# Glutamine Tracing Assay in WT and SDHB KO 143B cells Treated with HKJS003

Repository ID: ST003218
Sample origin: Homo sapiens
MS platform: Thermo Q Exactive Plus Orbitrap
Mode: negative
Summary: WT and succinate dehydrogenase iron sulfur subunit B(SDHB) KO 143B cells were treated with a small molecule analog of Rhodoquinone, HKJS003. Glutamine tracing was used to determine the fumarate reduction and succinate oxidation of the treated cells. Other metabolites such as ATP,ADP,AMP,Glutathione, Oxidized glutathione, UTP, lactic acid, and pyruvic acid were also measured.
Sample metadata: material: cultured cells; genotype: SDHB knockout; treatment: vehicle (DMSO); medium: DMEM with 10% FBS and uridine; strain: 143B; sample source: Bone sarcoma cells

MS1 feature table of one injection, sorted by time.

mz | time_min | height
331.132 | 8.13 | 2.3e5
180.059 | 8.13 | 1.3e5
288.076 | 8.13 | 1.1e5
126.055 | 8.13 | 1.0e5
97.028 | 8.13 | 8.7e4
145.086 | 8.13 | 7.8e4
382.551 | 8.13 | 7.6e4
666.279 | 8.13 | 1.9e5
402.165 | 8.13 | 1.3e5
346.068 | 8.13 | 6.2e4
325.126 | 8.15 | 3.2e5
176.056 | 8.15 | 2.1e5
96.976 | 8.15 | 1.8e5
154.086 | 8.15 | 1.4e5
76.003 | 8.15 | 1.3e5
403.195 | 8.15 | 9.2e4
141.091 | 8.15 | 8.0e4
333.059 | 8.15 | 7.0e4
246.076 | 8.15 | 6.6e4
425.147 | 8.15 | 6.1e4
426.131 | 8.15 | 5.6e4
284.062 | 8.15 | 5.0e4
408.172 | 8.16 | 1.2e5
638.214 | 8.16 | 8.6e4
227.992 | 8.16 | 6.4e4
365.115 | 8.16 | 5.0e4
74.023 | 8.18 | 3.1e5
194.083 | 8.18 | 2.9e5
304.071 | 8.18 | 2.9e5
110.043 | 8.18 | 1.2e5
107.037 | 8.18 | 1.2e5
209.094 | 8.18 | 1.2e5
555.155 | 8.18 | 1.1e5
72.992 | 8.18 | 1.1e5
103.998 | 8.18 | 1.1e5
100.003 | 8.18 | 1.0e5
158.071 | 8.18 | 9.4e4
140.071 | 8.18 | 9.3e4
113.060 | 8.18 | 9.3e4
234.076 | 8.18 | 7.1e4
108.044 | 8.18 | 7.0e4
271.228 | 8.18 | 6.0e4
224.086 | 8.18 | 5.2e4
427.127 | 8.18 | 2.1e5
584.239 | 8.18 | 6.4e4
239.077 | 8.18 | 6.1e4
554.159 | 8.18 | 5.9e4
123.055 | 8.20 | 4.0e5
131.045 | 8.20 | 2.6e5
133.991 | 8.20 | 2.2e5
156.056 | 8.20 | 1.5e5
407.080 | 8.20 | 1.3e5
349.047 | 8.20 | 1.3e5
151.062 | 8.20 | 1.1e5
285.271 | 8.20 | 8.5e4
135.067 | 8.20 | 8.0e4
348.107 | 8.20 | 6.1e4
528.108 | 8.20 | 6.0e4
502.175 | 8.21 | 2.4e5
382.048 | 8.21 | 1.1e5
501.179 | 8.21 | 7.2e4
556.174 | 8.21 | 6.7e4
506.125 | 8.21 | 6.1e4
124.001 | 8.22 | 3.8e5
198.078 | 8.22 | 3.0e5
146.071 | 8.22 | 3.0e5
383.100 | 8.22 | 2.7e5
213.089 | 8.22 | 2.6e5
225.089 | 8.22 | 2.1e5
210.078 | 8.22 | 2.1e5
164.082 | 8.22 | 2.0e5
89.013 | 8.22 | 1.8e5
158.046 | 8.22 | 1.6e5
230.105 | 8.22 | 1.3e5
142.040 | 8.22 | 1.2e5
243.100 | 8.22 | 1.2e5
340.122 | 8.22 | 1.2e5
147.030 | 8.22 | 1.1e5
210.031 | 8.22 | 9.7e4
432.129 | 8.22 | 9.6e4
257.116 | 8.22 | 8.8e4
326.038 | 8.22 | 8.8e4
250.095 | 8.22 | 8.0e4
382.104 | 8.22 | 7.2e4
282.111 | 8.22 | 6.9e4
253.084 | 8.22 | 6.6e4
363.062 | 8.22 | 6.2e4
257.176 | 8.22 | 5.6e4
475.192 | 8.22 | 4.8e4
241.012 | 8.23 | 7.8e4
152.091 | 8.25 | 3.4e5
286.061 | 8.25 | 3.3e5
133.064 | 8.25 | 2.3e5
392.158 | 8.25 | 1.7e5
106.980 | 8.25 | 1.5e5
447.126 | 8.25 | 1.4e5
222.074 | 8.25 | 1.3e5
90.031 | 8.25 | 1.3e5
166.017 | 8.25 | 1.3e5
305.065 | 8.25 | 1.0e5
480.203 | 8.25 | 9.2e4
298.142 | 8.25 | 8.7e4
227.001 | 8.25 | 7.8e4
446.130 | 8.25 | 6.3e4
418.001 | 8.25 | 5.0e4
227.068 | 8.25 | 4.9e4
464.179 | 8.25 | 2.1e5
464.141 | 8.25 | 1.2e5
74.023 | 8.27 | 3.4e5
219.064 | 8.27 | 2.5e5
146.058 | 8.27 | 2.4e5
364.092 | 8.27 | 1.8e5
123.044 | 8.27 | 1.8e5
221.077 | 8.27 | 1.6e5
321.123 | 8.27 | 1.4e5
120.069 | 8.27 | 1.1e5
73.568 | 8.27 | 1.0e5
364.060 | 8.27 | 7.9e4
327.123 | 8.27 | 7.5e4
222.079 | 8.27 | 7.3e4
268.050 | 8.27 | 6.1e4
341.206 | 8.27 | 6.1e4
235.134 | 8.27 | 5.1e4
787.118 | 8.30 | 4.0e5
277.088 | 8.30 | 3.2e5
153.078 | 8.30 | 3.2e5
125.003 | 8.30 | 3.0e5
105.063 | 8.30 | 2.5e5
150.072 | 8.30 | 2.5e5
514.153 | 8.30 | 1.8e5
257.078 | 8.30 | 1.4e5
320.124 | 8.30 | 1.4e5
165.019 | 8.30 | 1.3e5
236.096 | 8.30 | 9.8e4
245.078 | 8.30 | 8.7e4
335.095 | 8.30 | 8.3e4
362.071 | 8.30 | 8.1e4
286.978 | 8.30 | 8.0e4
227.165 | 8.30 | 7.4e4
266.089 | 8.30 | 7.4e4
297.973 | 8.30 | 6.9e4
283.075 | 8.30 | 6.4e4
568.156 | 8.30 | 5.5e4
241.145 | 8.30 | 4.9e4
516.147 | 8.30 | 6.6e4
486.088 | 8.30 | 5.7e4
665.068 | 8.30 | 5.0e4
815.183 | 8.32 | 3.7e5
103.034 | 8.32 | 3.5e5
193.064 | 8.32 | 3.4e5
150.078 | 8.32 | 2.6e5
131.090 | 8.32 | 2.1e5
361.073 | 8.32 | 1.7e5
97.110 | 8.32 | 1.5e5
77.027 | 8.32 | 1.4e5
507.151 | 8.32 | 1.3e5
114.035 | 8.32 | 1.2e5
326.131 | 8.32 | 1.2e5
273.000 | 8.32 | 7.3e4
408.012 | 8.32 | 6.3e4
285.113 | 8.32 | 5.7e4
576.031 | 8.32 | 5.7e4
152.059 | 8.34 | 3.9e5
152.061 | 8.34 | 3.8e5
103.047 | 8.34 | 2.3e5
275.089 | 8.34 | 1.4e5
665.095 | 8.34 | 1.2e5
251.018 | 8.34 | 1.1e5
543.045 | 8.34 | 1.1e5
515.151 | 8.34 | 8.6e4
304.150 | 8.34 | 8.5e4
281.103 | 8.34 | 6.8e4
286.105 | 8.34 | 6.7e4
459.039 | 8.34 | 6.0e4
280.106 | 8.34 | 5.8e4
452.137 | 8.35 | 5.3e4
152.085 | 8.37 | 4.1e5
164.071 | 8.37 | 3.5e5
236.073 | 8.37 | 2.0e5
105.050 | 8.37 | 1.3e5
99.044 | 8.37 | 1.2e5
343.109 | 8.37 | 1.2e5
363.161 | 8.37 | 1.2e5
234.072 | 8.37 | 8.6e4
140.071 | 8.37 | 7.3e4
128.071 | 8.37 | 7.1e4
698.079 | 8.37 | 6.9e4
103.086 | 8.37 | 6.8e4
279.233 | 8.37 | 5.8e4
295.094 | 8.37 | 5.8e4
446.067 | 8.37 | 5.3e4
133.039 | 8.39 | 4.1e5
235.075 | 8.39 | 3.6e5
173.082 | 8.39 | 3.0e5
466.124 | 8.39 | 2.9e5
173.046 | 8.39 | 2.7e5
216.089 | 8.39 | 2.0e5
173.055 | 8.39 | 1.8e5
188.047 | 8.39 | 1.6e5
134.054 | 8.39 | 1.2e5
